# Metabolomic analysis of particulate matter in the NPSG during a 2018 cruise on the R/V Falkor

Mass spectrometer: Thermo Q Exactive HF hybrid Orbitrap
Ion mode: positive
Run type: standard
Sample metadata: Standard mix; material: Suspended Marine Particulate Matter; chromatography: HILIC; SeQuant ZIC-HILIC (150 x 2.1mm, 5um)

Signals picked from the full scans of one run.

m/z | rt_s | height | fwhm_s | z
99.045 | 196 | 2.7e5 | 544 | -
165.008 | 196 | 1.6e5 | 25 | -
234.912 | 196 | 1.4e5 | 20 | -
446.865 | 196 | 1.2e5 | 29 | -
213.112 | 196 | 1.1e5 | 389 | -
209.117 | 196 | 1.1e5 | 345 | -
313.044 | 196 | 8.1e4 | 323 | -
414.989 | 196 | 7.9e4 | 32 | -
132.965 | 196 | 6.9e4 | 28 | -
360.202 | 196 | 5.7e4 | 99 | -
339.874 | 196 | 5.6e4 | 14 | -
337.205 | 196 | 4.8e4 | 27 | -
171.102 | 197 | 2.1e5 | 533 | -
179.107 | 197 | 1.9e5 | 468 | -
125.096 | 197 | 1.9e5 | 484 | -
413.987 | 197 | 1.3e5 | 46 | -
376.233 | 197 | 1.1e5 | 266 | -
274.274 | 197 | 7.8e4 | 279 | -
278.211 | 197 | 7.0e4 | 298 | -
154.123 | 197 | 6.3e4 | 141 | -
275.149 | 197 | 5.8e4 | 13 | -
266.160 | 197 | 5.8e4 | 59 | -
214.144 | 197 | 5.7e4 | 40 | -
316.212 | 197 | 5.5e4 | 68 | -
151.012 | 197 | 5.0e4 | 16 | -
232.119 | 197 | 4.8e4 | 53 | -
115.123 | 197 | 4.0e4 | 19 | -
123.100 | 198 | 2.6e5 | 469 | -
380.228 | 198 | 1.7e5 | 421 | -
203.139 | 198 | 1.4e5 | 34 | -
231.123 | 198 | 6.2e4 | 203 | -
315.301 | 198 | 6.2e4 | 213 | -
178.072 | 198 | 6.1e4 | 12 | -
165.127 | 198 | 5.7e4 | 229 | -
73.077 | 198 | 5.7e4 | 43 | -
167.118 | 198 | 4.6e4 | 15 | -
96.045 | 198 | 4.1e4 | 6 | -
175.112 | 199 | 5.2e4 | 50 | -
207.102 | 199 | 4.5e4 | 7 | -
125.090 | 199 | 4.4e4 | 12 | -
141.091 | 200 | 2.1e5 | 503 | -
292.175 | 200 | 1.7e5 | 471 | -
91.030 | 200 | 1.2e5 | 448 | -
151.123 | 200 | 9.1e4 | 461 | -
253.128 | 200 | 5.6e4 | 15 | -
438.270 | 200 | 4.0e4 | 8 | -
259.118 | 201 | 5.2e4 | 54 | -
126.078 | 201 | 4.8e4 | 11 | -
360.238 | 201 | 4.8e4 | 28 | -
160.097 | 201 | 4.6e4 | 11 | -
184.105 | 201 | 4.2e4 | 10 | -
269.175 | 202 | 7.2e4 | 351 | -
183.138 | 202 | 6.0e4 | 205 | -
142.086 | 204 | 8.5e4 | 27 | -
434.238 | 204 | 5.7e4 | 15 | -
137.060 | 204 | 4.8e4 | 17 | -
239.128 | 205 | 1.2e5 | 472 | -
158.027 | 205 | 5.7e4 | 81 | -
187.945 | 205 | 4.8e4 | 9 | -
216.086 | 205 | 4.1e4 | 9 | -
83.050 | 205 | 4.0e4 | 17 | -
332.170 | 206 | 5.3e4 | 25 | -
335.189 | 206 | 4.3e4 | 60 | -
153.074 | 207 | 2.8e5 | 20 | -
223.060 | 207 | 9.1e4 | 26 | -
138.103 | 207 | 6.1e4 | 148 | -
153.127 | 207 | 4.6e4 | 13 | -
295.190 | 207 | 4.5e4 | 13 | -
102.067 | 207 | 4.3e4 | 7 | -
378.249 | 207 | 4.2e4 | 20 | -
150.091 | 208 | 8.0e4 | 388 | -
253.180 | 208 | 5.0e4 | 18 | -
325.201 | 208 | 4.9e4 | 49 | -
216.124 | 208 | 4.8e4 | 83 | -
113.096 | 208 | 4.6e4 | 123 | -
197.009 | 208 | 4.5e4 | 10 | -
226.107 | 208 | 4.1e4 | 5 | -
105.074 | 208 | 4.0e4 | 9 | -
273.095 | 209 | 1.4e5 | 35 | -
154.098 | 209 | 3.8e4 | 7 | -
224.128 | 210 | 4.7e4 | 75 | -
243.207 | 211 | 5.7e4 | 231 | -
450.270 | 211 | 4.0e4 | 7 | -
119.069 | 212 | 4.1e4 | 6 | -
101.026 | 213 | 4.8e4 | 5 | -
311.185 | 214 | 6.2e4 | 139 | -
93.045 | 215 | 6.7e4 | 26 | -
129.066 | 215 | 4.5e4 | 15 | -
107.050 | 215 | 4.5e4 | 24 | -
139.050 | 217 | 2.4e5 | 24 | -
127.112 | 217 | 4.3e4 | 5 | -
112.051 | 218 | 1.4e5 | 52 | -
175.112 | 218 | 4.7e4 | 16 | -
108.081 | 219 | 5.4e4 | 33 | -
284.927 | 219 | 4.7e4 | 17 | -
207.102 | 219 | 4.3e4 | 9 | -
225.123 | 219 | 4.0e4 | 10 | -
280.263 | 220 | 1.3e5 | 444 | -
95.050 | 220 | 6.8e4 | 32 | -
191.107 | 220 | 4.5e4 | 23 | -
422.239 | 221 | 4.3e4 | 10 | -
311.147 | 222 | 4.5e4 | 21 | -
332.170 | 222 | 4.3e4 | 5 | -
434.238 | 222 | 4.2e4 | 8 | -
164.101 | 223 | 5.1e4 | 17 | -
138.066 | 223 | 5.1e4 | 33 | -
153.127 | 223 | 4.9e4 | 21 | -
273.170 | 223 | 4.2e4 | 7 | -
404.264 | 223 | 3.8e4 | 6 | -
94.546 | 223 | 2.8e5 | 54 | -
194.067 | 224 | 1.4e5 | 16 | -
233.149 | 224 | 6.0e4 | 29 | -
207.138 | 224 | 4.5e4 | 31 | -
167.143 | 224 | 4.2e4 | 16 | -
297.132 | 224 | 4.0e4 | 17 | -
267.086 | 225 | 7.5e4 | 26 | -
101.026 | 225 | 4.5e4 | 22 | -
207.124 | 225 | 4.3e4 | 17 | -
96.045 | 225 | 4.1e4 | 35 | -
197.008 | 225 | 3.8e4 | 8 | -
181.127 | 226 | 1.5e5 | 20 | -
360.238 | 226 | 5.0e4 | 12 | -
264.181 | 226 | 4.5e4 | 15 | -
177.114 | 226 | 3.8e4 | 13 | -
285.097 | 230 | 5.6e4 | 16 | -
286.165 | 230 | 4.8e4 | 24 | -
126.078 | 231 | 4.8e4 | 26 | -
85.077 | 231 | 4.7e4 | 31 | -
267.121 | 231 | 4.6e4 | 68 | -
122.547 | 231 | 4.5e4 | 15 | -
438.270 | 231 | 4.2e4 | 19 | -
450.270 | 231 | 4.1e4 | 7 | -
165.063 | 231 | 4.1e4 | 19 | -
137.107 | 232 | 4.9e4 | 27 | -
228.131 | 233 | 4.0e4 | 8 | -
138.099 | 233 | 3.8e4 | 15 | -
297.049 | 234 | 4.6e4 | 56 | -
369.189 | 234 | 3.8e4 | 12 | -
316.212 | 235 | 6.0e4 | 43 | -
376.196 | 235 | 4.9e4 | 6 | -
327.142 | 235 | 4.7e4 | 15 | -
197.008 | 235 | 4.7e4 | 7 | -
225.123 | 235 | 4.2e4 | 8 | -
189.123 | 236 | 8.1e4 | 44 | -
115.087 | 236 | 6.9e4 | 28 | -
229.154 | 236 | 6.2e4 | 28 | -
579.137 | 236 | 5.6e4 | 17 | -
390.249 | 236 | 5.3e4 | 32 | -
272.149 | 236 | 4.3e4 | 6 | -
129.066 | 236 | 4.3e4 | 10 | -
141.047 | 237 | 1.0e5 | 29 | -
154.097 | 237 | 4.8e4 | 51 | -
290.269 | 237 | 4.0e4 | 7 | -
518.085 | 238 | 1.0e5 | 20 | -
108.081 | 238 | 5.1e4 | 68 | -
189.113 | 238 | 4.7e4 | 36 | -
173.081 | 238 | 4.2e4 | 11 | -
295.190 | 238 | 4.0e4 | 8 | -
253.143 | 239 | 9.2e4 | 372 | -
163.075 | 239 | 7.2e4 | 204 | -
360.238 | 239 | 6.3e4 | 5 | -
225.149 | 239 | 6.1e4 | 242 | -
167.154 | 239 | 5.4e4 | 122 | -
244.191 | 239 | 5.3e4 | 14 | -
294.154 | 239 | 5.3e4 | 18 | -
226.107 | 239 | 5.2e4 | 16 | -
149.060 | 239 | 5.0e4 | 26 | -
250.942 | 239 | 4.6e4 | 11 | -
563.142 | 239 | 4.5e4 | 8 | -
272.092 | 239 | 4.3e4 | 13 | -
167.143 | 239 | 4.0e4 | 6 | -
330.191 | 239 | 3.8e4 | 7 | -
197.117 | 240 | 1.5e5 | 453 | -
202.108 | 240 | 8.8e4 | 32 | -
408.259 | 240 | 5.5e4 | 160 | -
84.045 | 241 | 4.2e4 | 12 | -
241.144 | 242 | 1.3e5 | 409 | -
95.049 | 242 | 7.8e4 | 11 | -
308.207 | 242 | 5.7e4 | 31 | -
253.180 | 242 | 5.2e4 | 65 | -
275.149 | 242 | 5.1e4 | 29 | -
207.102 | 242 | 5.1e4 | 24 | -
136.076 | 242 | 5.0e4 | 10 | -
192.102 | 242 | 4.8e4 | 14 | -
149.133 | 242 | 4.4e4 | 24 | -
317.159 | 242 | 4.3e4 | 9 | -
152.107 | 243 | 6.6e4 | 396 | -
304.212 | 243 | 5.0e4 | 120 | -
264.181 | 243 | 4.6e4 | 23 | -
135.067 | 243 | 4.6e4 | 57 | -
162.103 | 243 | 4.4e4 | 8 | -
223.097 | 244 | 5.4e4 | 42 | -
221.023 | 244 | 5.2e4 | 70 | -
207.138 | 244 | 3.9e4 | 13 | -
94.546 | 244 | 2.5e5 | 17 | -
310.310 | 244 | 9.6e4 | 272 | -
196.097 | 244 | 5.7e4 | 48 | -
332.170 | 244 | 4.8e4 | 20 | -
276.108 | 245 | 5.3e4 | 19 | -
143.070 | 245 | 5.0e4 | 44 | -
357.190 | 245 | 5.0e4 | 32 | -
238.914 | 245 | 4.1e4 | 8 | -
299.185 | 245 | 4.1e4 | 16 | -
107.049 | 245 | 4.1e4 | 10 | -
127.062 | 246 | 5.9e4 | 11 | -
220.118 | 246 | 4.5e4 | 13 | -
177.113 | 246 | 4.1e4 | 16 | -
188.038 | 249 | 9.6e4 | 16 | -
232.119 | 249 | 4.5e4 | 44 | -
106.065 | 249 | 4.2e4 | 11 | -
88.040 | 249 | 3.9e4 | 6 | -
137.059 | 251 | 2.4e5 | 18 | -
385.184 | 251 | 3.9e4 | 7 | -
241.004 | 252 | 6.5e4 | 269 | -
139.053 | 253 | 1.5e5 | 17 | -
120.102 | 253 | 6.1e4 | 16 | -
449.089 | 253 | 5.7e4 | 10 | -
337.205 | 253 | 5.4e4 | 28 | -
84.045 | 253 | 4.5e4 | 26 | -
120.033 | 253 | 4.3e4 | 6 | -
414.989 | 253 | 4.2e4 | 8 | -
173.081 | 253 | 4.1e4 | 14 | -
286.165 | 253 | 4.0e4 | 14 | -
250.941 | 253 | 3.9e4 | 15 | -
102.067 | 253 | 3.9e4 | 15 | -
96.045 | 253 | 3.8e4 | 18 | -
388.036 | 254 | 1.9e5 | 19 | -
95.049 | 254 | 8.7e4 | 10 | -
386.042 | 254 | 7.8e4 | 16 | -
197.081 | 254 | 6.8e4 | 57 | -
179.143 | 254 | 5.4e4 | 63 | -
84.081 | 254 | 5.3e4 | 16 | -
165.063 | 254 | 4.4e4 | 31 | -
142.123 | 254 | 4.2e4 | 4 | -
360.238 | 254 | 4.2e4 | 12 | -
272.149 | 255 | 4.6e4 | 17 | -
311.147 | 255 | 4.5e4 | 31 | -
105.074 | 255 | 4.0e4 | 9 | -
284.927 | 255 | 4.0e4 | 9 | -
101.026 | 255 | 3.9e4 | 25 | -
196.097 | 255 | 4.8e4 | 25 | -
188.942 | 255 | 3.9e4 | 11 | -
192.102 | 255 | 3.8e4 | 11 | -
360.201 | 257 | 6.0e4 | 117 | -
325.201 | 257 | 4.8e4 | 6 | -
327.142 | 257 | 4.1e4 | 13 | -
240.123 | 257 | 3.9e4 | 9 | -
346.186 | 257 | 3.9e4 | 25 | -
198.113 | 257 | 3.8e4 | 7 | -
94.546 | 258 | 2.6e5 | 12 | -
259.100 | 258 | 1.3e5 | 30 | -
207.124 | 258 | 4.5e4 | 7 | -
214.144 | 258 | 4.0e4 | 27 | -
390.212 | 259 | 5.5e4 | 89 | -
273.170 | 259 | 3.8e4 | 9 | -
225.123 | 260 | 4.0e4 | 31 | -
177.091 | 261 | 5.1e4 | 31 | -
101.079 | 261 | 4.3e4 | 36 | -
167.118 | 261 | 4.3e4 | 11 | -
198.149 | 261 | 4.2e4 | 40 | -
198.080 | 261 | 4.2e4 | 5 | -
226.144 | 261 | 4.1e4 | 7 | -
149.014 | 261 | 4.1e4 | 12 | -
159.117 | 261 | 3.9e4 | 13 | -
177.113 | 262 | 3.9e4 | 6 | -
294.155 | 263 | 4.7e4 | 63 | -
221.117 | 263 | 4.1e4 | 11 | -
127.062 | 264 | 4.5e4 | 12 | -
228.159 | 264 | 4.2e4 | 16 | -
149.133 | 264 | 4.1e4 | 10 | -
183.160 | 264 | 3.9e4 | 9 | -
94.546 | 265 | 2.7e5 | 16 | -
183.113 | 265 | 4.1e4 | 27 | -
335.189 | 265 | 4.0e4 | 32 | -
207.102 | 265 | 3.9e4 | 28 | -
177.127 | 266 | 7.9e4 | 427 | -
198.099 | 266 | 7.0e4 | 19 | -
100.040 | 266 | 5.9e4 | 25 | -
95.050 | 267 | 6.7e4 | 20 | -
180.044 | 268 | 5.8e4 | 101 | -
107.050 | 268 | 4.0e4 | 22 | -
143.082 | 269 | 3.8e4 | 12 | -
105.066 | 270 | 3.9e4 | 13 | -
105.074 | 270 | 3.8e4 | 6 | -
114.066 | 271 | 8.2e4 | 30 | -
273.095 | 271 | 6.0e4 | 29 | -
207.124 | 272 | 4.7e4 | 9 | -
414.989 | 273 | 5.0e4 | 46 | -
424.254 | 273 | 4.6e4 | 14 | -
167.047 | 273 | 4.3e4 | 27 | -
290.269 | 273 | 4.3e4 | 27 | -
122.547 | 273 | 4.1e4 | 6 | -
244.191 | 273 | 4.1e4 | 25 | -
137.082 | 273 | 3.8e4 | 13 | -
149.133 | 274 | 4.8e4 | 65 | -
251.164 | 274 | 4.6e4 | 9 | -
85.077 | 274 | 4.3e4 | 22 | -
390.249 | 274 | 4.3e4 | 28 | -
152.948 | 274 | 4.1e4 | 16 | -
332.170 | 274 | 3.9e4 | 6 | -
219.134 | 275 | 4.6e4 | 22 | -
297.049 | 276 | 5.2e4 | 23 | -
183.161 | 276 | 4.1e4 | 9 | -
376.197 | 276 | 4.1e4 | 16 | -
331.175 | 276 | 4.1e4 | 14 | -
341.158 | 276 | 4.6e4 | 23 | -
264.181 | 276 | 4.2e4 | 25 | -
106.065 | 278 | 5.0e4 | 18 | -
221.117 | 278 | 4.0e4 | 7 | -
228.131 | 278 | 3.9e4 | 13 | -
168.044 | 279 | 5.1e4 | 49 | -
318.155 | 279 | 4.2e4 | 5 | -
340.348 | 279 | 4.1e4 | 6 | -
450.270 | 279 | 4.1e4 | 23 | -
83.050 | 279 | 4.0e4 | 22 | -
175.112 | 279 | 3.9e4 | 6 | -
84.064 | 281 | 1.0e5 | 522 | -
95.049 | 282 | 6.6e4 | 6 | -
191.107 | 282 | 4.7e4 | 44 | -
88.040 | 282 | 4.3e4 | 18 | -
378.249 | 282 | 4.0e4 | 5 | -
266.160 | 284 | 5.9e4 | 35 | -
192.102 | 284 | 4.5e4 | 24 | -
218.103 | 284 | 3.7e4 | 8 | -
94.546 | 285 | 2.8e5 | 13 | -
160.097 | 285 | 1.6e5 | 32 | -
224.095 | 285 | 6.0e4 | 14 | -
119.090 | 285 | 4.5e4 | 33 | -
300.181 | 285 | 3.9e4 | 7 | -
95.049 | 286 | 7.6e4 | 11 | -
446.865 | 286 | 4.3e4 | 20 | -
165.062 | 287 | 5.7e4 | 17 | -
122.970 | 287 | 3.7e4 | 9 | -
397.973 | 287 | 4.8e4 | 53 | -
228.159 | 287 | 3.9e4 | 13 | -
94.066 | 288 | 1.4e5 | 24 | -
96.056 | 288 | 5.5e4 | 11 | -
378.249 | 288 | 4.9e4 | 10 | -
134.071 | 288 | 4.1e4 | 9 | -
176.035 | 289 | 6.3e4 | 13 | -
297.170 | 289 | 5.6e4 | 165 | -
175.112 | 289 | 4.7e4 | 5 | -
167.143 | 289 | 4.3e4 | 38 | -
311.147 | 289 | 4.1e4 | 30 | -
196.097 | 290 | 5.5e4 | 41 | -
272.149 | 290 | 4.1e4 | 14 | -
244.191 | 290 | 4.0e4 | 25 | -
215.106 | 291 | 9.1e4 | 15 | -
313.143 | 291 | 5.7e4 | 144 | -
129.066 | 291 | 5.0e4 | 59 | -
275.149 | 291 | 4.8e4 | 50 | -
143.070 | 291 | 4.4e4 | 29 | -
297.049 | 291 | 4.3e4 | 18 | -
198.149 | 291 | 4.1e4 | 14 | -
259.118 | 291 | 4.1e4 | 18 | -
137.082 | 291 | 4.0e4 | 6 | -
368.228 | 292 | 7.3e4 | 294 | -
216.124 | 292 | 5.0e4 | 19 | -
196.108 | 292 | 4.5e4 | 7 | -
130.159 | 293 | 1.8e5 | 45 | -
185.165 | 293 | 6.8e4 | 20 | -
266.160 | 293 | 5.5e4 | 34 | -
418.243 | 293 | 5.0e4 | 34 | -
134.118 | 293 | 4.8e4 | 15 | -
107.050 | 293 | 4.5e4 | 9 | -
230.059 | 293 | 4.4e4 | 7 | -
137.071 | 294 | 4.0e4 | 16 | -
203.092 | 294 | 3.8e4 | 20 | -
158.118 | 296 | 1.6e5 | 35 | -
85.077 | 296 | 5.5e4 | 20 | -
126.078 | 296 | 5.4e4 | 72 | -
137.107 | 296 | 4.0e4 | 21 | -
101.026 | 297 | 4.9e4 | 40 | -
228.131 | 297 | 4.1e4 | 14 | -
102.067 | 297 | 3.8e4 | 21 | -
196.004 | 298 | 9.5e4 | 16 | -
182.109 | 298 | 5.0e4 | 17 | -
133.084 | 298 | 6.5e4 | 20 | -
185.154 | 298 | 4.5e4 | 8 | -
154.098 | 299 | 4.6e4 | 29 | -
189.113 | 299 | 4.4e4 | 66 | -
84.045 | 300 | 4.1e4 | 12 | -
134.090 | 301 | 9.3e4 | 27 | -
331.175 | 301 | 5.0e4 | 16 | -
450.270 | 301 | 4.4e4 | 17 | -
180.096 | 302 | 7.0e4 | 17 | -
95.050 | 302 | 6.8e4 | 16 | -
135.097 | 304 | 5.8e4 | 17 | -
192.138 | 304 | 4.5e4 | 5 | -
136.022 | 304 | 4.4e4 | 34 | -
228.159 | 304 | 4.2e4 | 10 | -
239.021 | 304 | 4.1e4 | 10 | -
94.546 | 305 | 2.9e5 | 7 | -
199.181 | 305 | 8.6e4 | 30 | -
97.040 | 305 | 5.2e4 | 78 | -
308.207 | 305 | 4.9e4 | 69 | -
214.144 | 305 | 4.5e4 | 14 | -
138.102 | 306 | 5.5e4 | 46 | -
108.081 | 306 | 4.5e4 | 33 | -
162.103 | 306 | 4.0e4 | 4 | -
